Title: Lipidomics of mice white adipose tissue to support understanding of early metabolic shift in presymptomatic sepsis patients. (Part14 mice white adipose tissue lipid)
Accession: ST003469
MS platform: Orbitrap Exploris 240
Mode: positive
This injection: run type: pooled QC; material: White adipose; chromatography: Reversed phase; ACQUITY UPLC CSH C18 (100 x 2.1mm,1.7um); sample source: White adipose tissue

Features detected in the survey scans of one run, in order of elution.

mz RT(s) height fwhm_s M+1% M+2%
744.175 391 1.1e6 5 66 -
747.515 391 6.8e5 5 - -
593.159 392 2.8e6 7 - -
594.158 392 1.9e6 6 - -
842.198 392 8.8e5 6 - -
972.165 392 8.1e5 3 - -
670.240 393 2.6e6 24 62 -
719.540 393 6.3e5 9 - -
974.167 393 6.1e5 5 - -
740.559 393 3.1e6 7 58 -
764.522 393 1.1e6 6 55 -
477.430 393 1.0e6 7 - -
703.574 393 7.4e5 5 - -
749.256 393 6.7e5 9 - -
1046.183 393 6.4e5 13 - -
564.075 394 7.3e6 7 - -
494.457 394 5.7e6 6 37 -
726.141 394 3.1e6 10 63 29
550.520 394 2.7e6 5 36 -
769.141 394 2.2e6 7 75 77
727.235 394 2.0e6 7 - -
684.203 394 1.8e6 10 - -
523.098 394 1.3e6 6 - -
522.488 394 8.2e5 9 - -
851.307 394 6.9e5 5 - -
758.276 395 5.6e6 9 69 61
475.003 395 4.9e6 6 42 32
565.073 395 4.5e6 8 45 18
612.164 395 3.2e6 6 - -
203.086 395 2.3e6 8 - -
614.161 395 1.5e6 5 - -
833.588 395 1.3e6 8 - -
359.029 395 1.1e6 8 - -
798.159 395 5.7e5 9 - -
655.195 395 4.7e6 7 61 55
716.229 395 2.3e6 9 58 48
703.111 395 1.4e6 7 69 -
418.995 395 9.9e5 5 - -
746.219 395 6.4e5 6 - -
489.056 395 6.4e5 8 - -
